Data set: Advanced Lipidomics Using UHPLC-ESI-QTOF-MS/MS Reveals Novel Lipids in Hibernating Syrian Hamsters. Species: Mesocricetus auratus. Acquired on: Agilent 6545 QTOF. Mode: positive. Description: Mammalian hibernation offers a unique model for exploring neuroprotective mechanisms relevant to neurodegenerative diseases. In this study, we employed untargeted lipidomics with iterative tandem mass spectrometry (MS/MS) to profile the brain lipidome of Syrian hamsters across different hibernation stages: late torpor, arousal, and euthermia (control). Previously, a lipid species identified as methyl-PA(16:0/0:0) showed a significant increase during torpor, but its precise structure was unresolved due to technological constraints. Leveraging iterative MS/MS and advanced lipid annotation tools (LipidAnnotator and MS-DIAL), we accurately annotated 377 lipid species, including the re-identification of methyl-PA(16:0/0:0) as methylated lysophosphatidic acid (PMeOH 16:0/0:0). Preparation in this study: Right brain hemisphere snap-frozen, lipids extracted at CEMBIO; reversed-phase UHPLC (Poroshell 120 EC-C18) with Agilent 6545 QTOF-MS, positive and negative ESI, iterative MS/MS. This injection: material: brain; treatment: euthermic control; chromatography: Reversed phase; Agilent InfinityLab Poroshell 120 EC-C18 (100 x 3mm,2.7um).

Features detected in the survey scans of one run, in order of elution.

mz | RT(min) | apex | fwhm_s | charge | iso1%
869.681 | 11.84 | 5.9e3 | 5 | - | -
872.726 | 11.84 | 5.5e3 | 4 | 1 | 55
771.642 | 11.84 | 2.8e3 | 13 | - | -
659.407 | 11.84 | 2.0e3 | 4 | - | -
714.588 | 11.86 | 2.3e3 | 29 | - | -
742.613 | 11.86 | 2.0e3 | 25 | - | -
786.602 | 11.86 | 1.9e3 | 6 | - | -
494.566 | 11.86 | 1.8e3 | 22 | - | -
713.569 | 11.86 | 1.6e3 | 14 | - | -
712.605 | 11.86 | 1.5e3 | 13 | - | -
1512.170 | 11.87 | 4.8e3 | 4 | 1 | 94
609.593 | 11.87 | 2.2e3 | 12 | - | -
904.646 | 11.87 | 2.0e3 | 4 | - | -
711.602 | 11.87 | 1.8e3 | 4 | - | -
700.571 | 11.87 | 1.8e3 | 28 | - | -
350.327 | 11.87 | 1.2e3 | 52 | - | -
389.397 | 11.87 | 9.8e2 | 8 | - | -
924.716 | 11.89 | 6.3e3 | 5 | 1 | 55
870.638 | 11.89 | 3.2e3 | 6 | 1 | 59
531.408 | 11.89 | 3.2e3 | 22 | - | -
523.511 | 11.89 | 2.5e3 | 15 | 1 | 43
946.656 | 11.89 | 2.4e3 | 5 | - | -
770.626 | 11.89 | 2.2e3 | 5 | - | -
739.624 | 11.89 | 2.1e3 | 25 | - | -
906.618 | 11.89 | 1.9e3 | 6 | - | -
933.637 | 11.89 | 1.8e3 | 5 | - | -
564.430 | 11.89 | 1.7e3 | 23 | - | -
591.493 | 11.89 | 1.4e3 | 4 | - | -
794.549 | 11.89 | 1.3e3 | 4 | - | -
541.451 | 11.89 | 1.2e3 | 417 | - | -
547.400 | 11.89 | 1.1e3 | 9 | - | -
526.431 | 11.91 | 5.5e3 | 445 | - | -
821.662 | 11.91 | 4.2e3 | 6 | - | -
882.566 | 11.91 | 3.3e3 | 24 | 1 | 44
856.733 | 11.91 | 3.2e3 | 4 | - | -
653.579 | 11.91 | 2.6e3 | 5 | - | -
641.509 | 11.91 | 2.2e3 | 26 | - | -
339.290 | 11.91 | 2.1e3 | 7 | - | -
823.511 | 11.91 | 1.8e3 | 17 | 1 | 71
888.646 | 11.91 | 1.8e3 | 5 | - | -
644.494 | 11.91 | 1.7e3 | 425 | - | -
666.463 | 11.91 | 1.5e3 | 23 | - | -
672.530 | 11.91 | 1.3e3 | 25 | - | -
312.362 | 11.91 | 1.1e3 | 51 | - | -
698.598 | 11.91 | 9.1e2 | 7 | - | -
698.654 | 11.91 | 9.1e2 | 9 | - | -
602.587 | 11.92 | 6.9e3 | 5 | 1 | 43
522.597 | 11.92 | 5.6e3 | 21 | 1 | 39
643.527 | 11.92 | 4.8e3 | 6 | - | -
642.581 | 11.92 | 4.0e3 | 7 | 1 | 55
636.639 | 11.92 | 3.6e3 | 6 | 1 | 46
749.531 | 11.92 | 3.5e3 | 4 | - | -
858.624 | 11.92 | 2.9e3 | 16 | 1 | 69
826.570 | 11.92 | 2.2e3 | 7 | - | -
682.629 | 11.92 | 1.5e3 | 30 | - | -
128.126 | 11.92 | 1.3e3 | 11 | - | -
558.438 | 11.92 | 1.1e3 | 23 | - | -
1012.664 | 11.92 | 1.1e3 | 5 | - | -
766.655 | 11.94 | 6.1e3 | 4 | 1 | 61
688.591 | 11.94 | 3.9e3 | 8 | - | -
936.649 | 11.94 | 1.4e3 | 4 | - | -
695.676 | 11.96 | 6.5e3 | 4 | - | -
579.582 | 11.96 | 1.9e3 | 10 | - | -
580.580 | 11.96 | 1.4e3 | 13 | - | -
628.602 | 11.97 | 6.7e3 | 4 | - | -
540.534 | 11.97 | 3.1e3 | 11 | 1 | 46
659.508 | 11.97 | 1.5e3 | 8 | - | -
684.571 | 11.97 | 1.2e3 | 5 | - | -
544.454 | 11.97 | 1.0e3 | 15 | - | -
858.671 | 11.99 | 6.7e3 | 4 | - | -
766.573 | 11.99 | 5.3e3 | 5 | - | -
640.620 | 11.99 | 5.3e3 | 8 | - | -
724.516 | 11.99 | 4.6e3 | 27 | - | -
583.566 | 11.99 | 4.1e3 | 4 | - | -
920.638 | 11.99 | 3.8e3 | 7 | 1 | 82
741.600 | 11.99 | 3.4e3 | 29 | - | -
727.585 | 11.99 | 2.6e3 | 10 | - | -
740.636 | 11.99 | 2.1e3 | 25 | - | -
543.342 | 11.99 | 1.8e3 | 4 | - | -
753.636 | 11.99 | 1.7e3 | 34 | - | -
550.628 | 12.01 | 4.5e3 | 25 | 1 | 44
155.154 | 12.01 | 4.0e3 | 378 | - | -
614.483 | 12.01 | 3.7e3 | 410 | - | -
854.597 | 12.01 | 2.9e3 | 9 | - | -
788.556 | 12.01 | 2.4e3 | 10 | - | -
894.620 | 12.01 | 2.0e3 | 28 | - | -
741.638 | 12.01 | 1.8e3 | 20 | - | -
923.609 | 12.01 | 1.6e3 | 4 | - | -
880.607 | 12.01 | 1.6e3 | 11 | - | -
729.606 | 12.01 | 1.4e3 | 14 | - | -
753.667 | 12.01 | 1.3e3 | 23 | - | -
401.348 | 12.01 | 1.1e3 | 15 | - | -
759.524 | 12.01 | 1.1e3 | 11 | - | -
242.284 | 12.01 | 1.0e3 | 7 | - | -
855.704 | 12.02 | 4.9e3 | 6 | - | -
755.616 | 12.02 | 4.2e3 | 28 | - | -
852.586 | 12.02 | 4.1e3 | 5 | 1 | 45
1062.818 | 12.02 | 2.9e3 | 4 | - | -
892.675 | 12.02 | 2.4e3 | 7 | - | -
585.445 | 12.02 | 2.3e3 | 28 | 1 | 45
919.666 | 12.02 | 2.1e3 | 6 | - | -
534.443 | 12.02 | 1.5e3 | 35 | - | -
768.659 | 12.02 | 1.5e3 | 23 | - | -
695.629 | 12.02 | 1.5e3 | 18 | - | -
752.659 | 12.02 | 1.4e3 | 14 | - | -
715.589 | 12.02 | 1.3e3 | 18 | - | -
699.595 | 12.02 | 1.0e3 | 19 | - | -
655.654 | 12.04 | 4.6e3 | 4 | - | -
621.520 | 12.04 | 3.8e3 | 29 | 1 | 42
624.617 | 12.04 | 3.5e3 | 10 | - | -
643.596 | 12.04 | 2.8e3 | 5 | - | -
787.554 | 12.04 | 2.4e3 | 17 | - | -
743.616 | 12.04 | 1.5e3 | 35 | - | -
637.586 | 12.04 | 1.4e3 | 5 | - | -
764.573 | 12.06 | 6.4e3 | 12 | - | -
685.435 | 12.06 | 5.0e3 | 11 | 1 | 62
724.690 | 12.06 | 4.6e3 | 5 | - | -
845.677 | 12.06 | 3.9e3 | 7 | - | -
804.658 | 12.06 | 3.3e3 | 4 | - | -
737.539 | 12.06 | 2.7e3 | 15 | 1 | 54
806.685 | 12.06 | 2.6e3 | 5 | 1 | 79
537.533 | 12.06 | 2.4e3 | 26 | - | -
680.480 | 12.06 | 2.4e3 | 28 | - | -
865.721 | 12.06 | 2.2e3 | 6 | 1 | 70
895.625 | 12.06 | 1.5e3 | 24 | - | -
607.573 | 12.06 | 1.3e3 | 7 | - | -
694.625 | 12.06 | 1.2e3 | 18 | - | -
868.678 | 12.07 | 5.4e3 | 9 | 1 | 65
634.612 | 12.07 | 4.5e3 | 6 | 1 | 46
919.683 | 12.07 | 3.9e3 | 4 | - | -
600.470 | 12.07 | 3.6e3 | 413 | - | -
656.593 | 12.07 | 3.4e3 | 7 | 1 | 61
693.522 | 12.07 | 3.3e3 | 4 | - | -
781.667 | 12.07 | 2.8e3 | 17 | - | -
104.107 | 12.07 | 2.6e3 | 11 | - | -
868.603 | 12.07 | 2.5e3 | 25 | - | -
608.602 | 12.07 | 2.5e3 | 8 | - | -
723.676 | 12.07 | 2.0e3 | 4 | - | -
660.614 | 12.07 | 1.7e3 | 6 | - | -
647.579 | 12.07 | 1.7e3 | 6 | - | -
890.584 | 12.07 | 1.3e3 | 33 | - | -
754.638 | 12.07 | 1.2e3 | 25 | - | -
100.112 | 12.07 | 1.1e3 | 5 | - | -
665.616 | 12.07 | 1.1e3 | 11 | - | -
799.248 | 12.07 | 1.0e3 | 9 | - | -
706.682 | 12.09 | 6.8e3 | 4 | - | -
593.597 | 12.09 | 5.0e3 | 6 | 1 | 36
846.621 | 12.09 | 4.8e3 | 27 | 1 | 51
677.548 | 12.09 | 4.0e3 | 4 | - | -
655.566 | 12.09 | 2.5e3 | 8 | - | -
623.573 | 12.09 | 2.5e3 | 13 | - | -
875.266 | 12.09 | 1.5e3 | 13 | - | -
711.589 | 12.09 | 1.3e3 | 12 | - | -
415.274 | 12.09 | 1.3e3 | 51 | - | -
525.498 | 12.09 | 1.0e3 | 8 | - | -
463.317 | 12.09 | 8.7e2 | 7 | - | -
1086.820 | 12.11 | 5.7e3 | 4 | - | -
695.557 | 12.11 | 5.6e3 | 4 | - | -
833.702 | 12.11 | 4.9e3 | 5 | - | -
533.443 | 12.11 | 4.8e3 | 38 | - | -
697.652 | 12.11 | 4.2e3 | 31 | - | -
613.476 | 12.11 | 3.1e3 | 43 | - | -
599.460 | 12.11 | 2.9e3 | 35 | - | -
926.735 | 12.11 | 2.1e3 | 8 | 1 | 65
769.663 | 12.11 | 1.8e3 | 23 | - | -
513.420 | 12.11 | 1.5e3 | 420 | - | -
444.308 | 12.11 | 1.5e3 | 41 | - | -
142.140 | 12.11 | 1.3e3 | 6 | - | -
538.535 | 12.11 | 1.0e3 | 12 | - | -
884.573 | 12.12 | 5.2e3 | 5 | 1 | 45
932.677 | 12.12 | 5.1e3 | 14 | 1 | 49
423.336 | 12.12 | 5.0e3 | 24 | 1 | 25
1088.832 | 12.12 | 4.4e3 | 5 | 1 | 61
802.682 | 12.12 | 4.2e3 | 4 | - | -
648.592 | 12.12 | 3.6e3 | 4 | - | -
872.638 | 12.12 | 3.4e3 | 24 | 1 | 63
910.588 | 12.12 | 2.6e3 | 5 | - | -
892.664 | 12.12 | 2.4e3 | 6 | - | -
756.623 | 12.12 | 2.2e3 | 10 | - | -
770.639 | 12.12 | 2.0e3 | 5 | - | -
887.546 | 12.12 | 1.7e3 | 4 | - | -
410.324 | 12.12 | 1.6e3 | 33 | - | -
867.737 | 12.12 | 1.6e3 | 34 | - | -
396.308 | 12.12 | 1.5e3 | 33 | - | -
713.614 | 12.12 | 1.4e3 | 9 | - | -
234.186 | 12.12 | 9.5e2 | 14 | - | -
683.596 | 12.12 | 9.1e2 | 29 | - | -
674.606 | 12.14 | 3.3e3 | 6 | - | -
889.721 | 12.14 | 3.1e3 | 5 | - | -
914.732 | 12.14 | 3.0e3 | 4 | 1 | 66
653.548 | 12.14 | 2.2e3 | 12 | - | -
679.561 | 12.14 | 2.1e3 | 4 | - | -
862.696 | 12.14 | 1.8e3 | 4 | - | -
651.533 | 12.14 | 1.6e3 | 14 | - | -
539.515 | 12.14 | 1.2e3 | 28 | - | -
716.633 | 12.14 | 8.8e2 | 6 | - | -
826.673 | 12.16 | 4.3e3 | 5 | - | -
858.704 | 12.16 | 4.0e3 | 6 | 1 | 55
832.611 | 12.16 | 3.7e3 | 14 | 1 | 56
615.571 | 12.16 | 1.3e3 | 4 | - | -
869.607 | 12.16 | 1.2e3 | 30 | - | -
860.698 | 12.17 | 5.9e3 | 4 | - | -
537.395 | 12.17 | 4.7e3 | 18 | 1 | 39
553.529 | 12.17 | 2.8e3 | 45 | - | -
681.613 | 12.17 | 2.2e3 | 6 | 1 | 70
822.636 | 12.17 | 1.5e3 | 4 | - | -
165.965 | 12.17 | 1.5e3 | 91 | - | -
980.850 | 12.17 | 1.4e3 | 12 | - | -
794.687 | 12.19 | 6.0e3 | 3 | 1 | 74
638.654 | 12.19 | 4.2e3 | 4 | - | -
666.605 | 12.19 | 4.1e3 | 5 | 1 | 52
671.558 | 12.19 | 4.0e3 | 6 | - | -
599.575 | 12.19 | 2.5e3 | 5 | - | -
631.566 | 12.19 | 2.2e3 | 6 | - | -
687.535 | 12.19 | 1.8e3 | 5 | - | -
563.541 | 12.19 | 1.4e3 | 4 | - | -
688.520 | 12.19 | 1.3e3 | 416 | - | -
819.594 | 12.19 | 1.2e3 | 16 | - | -
339.290 | 12.19 | 1.0e3 | 4 | - | -
616.585 | 12.19 | 1.0e3 | 4 | - | -
603.532 | 12.21 | 5.7e3 | 5 | 1 | 38
980.277 | 12.21 | 5.6e3 | 4 | 1 | 97
622.612 | 12.21 | 4.2e3 | 4 | - | -
551.542 | 12.21 | 2.3e3 | 14 | 1 | 51
654.639 | 12.21 | 9.7e2 | 5 | - | -
625.601 | 12.22 | 2.1e3 | 6 | - | -
607.569 | 12.22 | 1.4e3 | 9 | - | -
712.691 | 12.22 | 1.2e3 | 5 | - | -
857.718 | 12.24 | 6.4e3 | 5 | - | -
790.676 | 12.24 | 4.8e3 | 4 | 1 | 55
776.652 | 12.24 | 4.2e3 | 7 | 1 | 55
697.611 | 12.24 | 2.9e3 | 13 | 1 | 51
824.651 | 12.24 | 2.9e3 | 7 | - | -
868.665 | 12.24 | 2.4e3 | 3 | - | -
637.615 | 12.24 | 1.6e3 | 6 | - | -
783.680 | 12.24 | 1.3e3 | 26 | - | -
916.600 | 12.24 | 8.6e2 | 22 | - | -
798.639 | 12.26 | 6.8e3 | 5 | 1 | 52
864.690 | 12.26 | 5.3e3 | 4 | 1 | 56
1072.840 | 12.26 | 4.8e3 | 5 | 1 | 66
842.712 | 12.26 | 3.1e3 | 5 | - | -
794.603 | 12.26 | 3.0e3 | 5 | - | -
860.718 | 12.26 | 3.0e3 | 5 | 1 | 63
820.618 | 12.26 | 2.9e3 | 5 | - | -
841.718 | 12.26 | 2.6e3 | 7 | - | -
824.717 | 12.26 | 2.3e3 | 27 | - | -
656.582 | 12.26 | 2.2e3 | 16 | - | -
1014.788 | 12.26 | 2.1e3 | 6 | - | -
811.606 | 12.26 | 1.8e3 | 4 | - | -
879.711 | 12.26 | 1.8e3 | 6 | - | -
988.772 | 12.26 | 1.6e3 | 4 | - | -
886.731 | 12.26 | 1.3e3 | 4 | - | -
1087.798 | 12.26 | 1.1e3 | 11 | - | -
540.530 | 12.26 | 1.1e3 | 21 | - | -
594.595 | 12.26 | 9.2e2 | 26 | - | -
767.685 | 12.26 | 8.2e2 | 14 | - | -
895.767 | 12.26 | 7.9e2 | 21 | - | -
1030.783 | 12.27 | 4.4e3 | 5 | 1 | 75
1056.799 | 12.27 | 4.4e3 | 4 | - | -
920.310 | 12.27 | 1.8e3 | 4 | - | -
607.612 | 12.27 | 9.5e2 | 29 | - | -
586.463 | 12.27 | 9.0e2 | 6 | - | -
1024.840 | 12.29 | 5.8e3 | 3 | - | -
876.717 | 12.29 | 1.4e3 | 7 | - | -
840.720 | 12.29 | 1.4e3 | 9 | - | -
785.664 | 12.29 | 1.3e3 | 11 | - | -
928.747 | 12.31 | 5.3e3 | 7 | 1 | 54
866.660 | 12.31 | 4.6e3 | 6 | 1 | 46
672.626 | 12.31 | 4.0e3 | 4 | - | -
818.663 | 12.31 | 3.8e3 | 6 | 1 | 55
589.531 | 12.31 | 3.0e3 | 15 | 1 | 40
892.676 | 12.31 | 2.5e3 | 6 | 1 | 58
163.968 | 12.31 | 2.5e3 | 99 | - | -
568.562 | 12.31 | 2.0e3 | 14 | 1 | 47
809.698 | 12.31 | 2.0e3 | 26 | 1 | 82
1050.854 | 12.31 | 1.9e3 | 6 | 1 | 77
784.662 | 12.31 | 1.4e3 | 14 | - | -
991.937 | 12.31 | 1.2e3 | 16 | - | -
569.433 | 12.31 | 9.2e2 | 7 | - | -
1054.296 | 12.32 | 4.6e3 | 4 | 1 | 93
682.680 | 12.32 | 3.4e3 | 4 | - | -
674.610 | 12.32 | 2.8e3 | 5 | 1 | 60
679.563 | 12.32 | 2.5e3 | 4 | - | -
695.537 | 12.32 | 2.0e3 | 4 | - | -
935.724 | 12.32 | 1.4e3 | 4 | - | -
826.703 | 12.32 | 1.1e3 | 8 | - | -
924.014 | 12.32 | 8.9e2 | 61 | - | -
770.659 | 12.32 | 8.0e2 | 12 | - | -
476.418 | 12.32 | 7.8e2 | 5 | - | -
1064.836 | 12.34 | 6.1e3 | 5 | 1 | 66
1006.783 | 12.34 | 2.8e3 | 4 | - | -
684.626 | 12.34 | 1.8e3 | 5 | - | -
752.721 | 12.34 | 1.8e3 | 5 | - | -
167.964 | 12.34 | 1.0e3 | 81 | - | -
762.600 | 12.34 | 8.5e2 | 12 | - | -
1032.798 | 12.36 | 3.9e3 | 6 | 1 | 68
726.707 | 12.36 | 2.8e3 | 5 | - | -
1014.810 | 12.36 | 2.5e3 | 5 | - | -
1008.796 | 12.36 | 2.4e3 | 4 | 1 | 65
636.631 | 12.36 | 1.4e3 | 5 | - | -
671.628 | 12.36 | 1.1e3 | 5 | - | -
1473.975 | 12.36 | 1.1e3 | 5 | - | -
242.284 | 12.36 | 1.1e3 | 111 | - | -
643.599 | 12.36 | 9.7e2 | 16 | - | -
285.335 | 12.36 | 9.2e2 | 7 | - | -
659.604 | 12.36 | 8.4e2 | 6 | - | -
835.717 | 12.36 | 7.1e2 | 5 | - | -
1066.850 | 12.37 | 6.2e3 | 5 | 1 | 62
1072.840 | 12.37 | 4.7e3 | 4 | - | -
1040.833 | 12.37 | 4.1e3 | 4 | 1 | 60
823.713 | 12.37 | 2.8e3 | 30 | - | -
724.683 | 12.37 | 1.1e3 | 19 | - | -
782.682 | 12.37 | 1.1e3 | 7 | - | -
625.518 | 12.37 | 9.9e2 | 5 | - | -
613.586 | 12.37 | 9.8e2 | 4 | - | -
808.619 | 12.39 | 6.6e3 | 5 | 1 | 50
655.597 | 12.39 | 4.7e3 | 6 | - | -
830.600 | 12.39 | 3.7e3 | 4 | - | -
1098.857 | 12.39 | 3.5e3 | 4 | 1 | 82
834.634 | 12.39 | 3.3e3 | 5 | - | -
619.527 | 12.39 | 3.1e3 | 6 | - | -
614.573 | 12.39 | 2.5e3 | 5 | 1 | 46
425.398 | 12.39 | 2.4e3 | 4 | - | -
856.615 | 12.39 | 1.8e3 | 5 | - | -
842.698 | 12.39 | 1.4e3 | 11 | - | -
896.712 | 12.39 | 1.3e3 | 10 | 1 | 89
635.501 | 12.39 | 1.0e3 | 5 | - | -
817.712 | 12.41 | 3.6e3 | 6 | 1 | 55
971.749 | 12.41 | 1.5e3 | 13 | 1 | 82
1037.355 | 12.41 | 1.4e3 | 6 | - | -
957.736 | 12.41 | 1.4e3 | 15 | 1 | 69
797.696 | 12.41 | 1.3e3 | 17 | - | -
629.549 | 12.41 | 1.2e3 | 5 | - | -
681.579 | 12.41 | 9.8e2 | 7 | - | -
732.547 | 12.41 | 9.7e2 | 344 | - | -
992.939 | 12.41 | 9.2e2 | 26 | - | -
336.311 | 12.41 | 8.4e2 | 4 | - | -
865.795 | 12.41 | 8.1e2 | 6 | - | -
909.784 | 12.41 | 7.3e2 | 14 | - | -
893.830 | 12.41 | 7.1e2 | 7 | - | -
655.564 | 12.42 | 2.9e3 | 7 | - | -
671.537 | 12.42 | 2.6e3 | 6 | - | -
853.743 | 12.42 | 1.7e3 | 21 | - | -
650.610 | 12.42 | 1.7e3 | 4 | - | -
825.723 | 12.42 | 1.5e3 | 20 | - | -
672.528 | 12.42 | 1.4e3 | 46 | - | -
854.721 | 12.42 | 1.1e3 | 10 | - | -
363.310 | 12.42 | 8.1e2 | 11 | - | -
633.581 | 12.44 | 2.0e3 | 5 | - | -
884.708 | 12.44 | 1.5e3 | 7 | - | -
841.688 | 12.44 | 1.4e3 | 14 | - | -
384.362 | 12.44 | 1.2e3 | 39 | - | -
621.628 | 12.44 | 9.6e2 | 20 | - | -
737.638 | 12.44 | 7.7e2 | 8 | - | -
458.325 | 12.44 | 7.6e2 | 33 | - | -
673.574 | 12.46 | 6.7e3 | 4 | 1 | 40
1116.867 | 12.46 | 6.6e3 | 5 | 1 | 69
1128.315 | 12.46 | 5.3e3 | 4 | 1 | 109
689.547 | 12.46 | 4.6e3 | 4 | 1 | 40
1074.855 | 12.46 | 3.3e3 | 9 | 1 | 74
1048.841 | 12.46 | 2.6e3 | 5 | - | -
647.558 | 12.46 | 2.5e3 | 4 | - | -
1016.802 | 12.46 | 1.9e3 | 7 | 1 | 82
663.533 | 12.46 | 1.7e3 | 4 | - | -
694.636 | 12.46 | 1.6e3 | 6 | - | -
990.786 | 12.46 | 1.4e3 | 4 | - | -
709.645 | 12.46 | 1.3e3 | 6 | 1 | 60
711.627 | 12.46 | 1.1e3 | 25 | - | -
443.345 | 12.46 | 1.1e3 | 17 | - | -
430.292 | 12.46 | 8.9e2 | 34 | - | -
119.089 | 12.46 | 8.6e2 | 56 | - | -
660.609 | 12.46 | 8.1e2 | 11 | - | -
244.954 | 12.46 | 8.1e2 | 17 | - | -
635.643 | 12.46 | 7.3e2 | 24 | - | -
767.433 | 12.46 | 7.1e2 | 12 | - | -
1058.814 | 12.47 | 3.9e3 | 4 | 1 | 61
858.695 | 12.47 | 3.2e3 | 8 | 1 | 61
696.693 | 12.47 | 1.6e3 | 6 | - | -
839.732 | 12.47 | 1.5e3 | 11 | - | -
746.564 | 12.47 | 1.5e3 | 19 | - | -
398.233 | 12.47 | 1.3e3 | 121 | - | -
829.694 | 12.47 | 1.1e3 | 21 | - | -
763.643 | 12.47 | 1.1e3 | 5 | - | -
1476.996 | 12.47 | 8.4e2 | 5 | - | -
323.162 | 12.47 | 7.0e2 | 5 | - | -
1052.870 | 12.49 | 6.2e3 | 5 | 1 | 62
1024.841 | 12.49 | 5.1e3 | 5 | 1 | 64
992.803 | 12.49 | 4.1e3 | 5 | 1 | 54
998.826 | 12.49 | 2.6e3 | 4 | 1 | 75
734.713 | 12.49 | 2.2e3 | 4 | - | -
966.789 | 12.49 | 2.2e3 | 5 | 1 | 85
631.563 | 12.49 | 1.9e3 | 9 | - | -
692.703 | 12.49 | 1.7e3 | 4 | - | -
811.712 | 12.49 | 1.1e3 | 26 | - | -
916.747 | 12.49 | 1.1e3 | 7 | - | -
635.602 | 12.49 | 1.0e3 | 10 | - | -
1497.973 | 12.49 | 9.9e2 | 8 | 1 | 94
881.755 | 12.49 | 9.4e2 | 19 | - | -
854.757 | 12.49 | 9.3e2 | 9 | - | -
693.651 | 12.49 | 8.4e2 | 12 | - | -
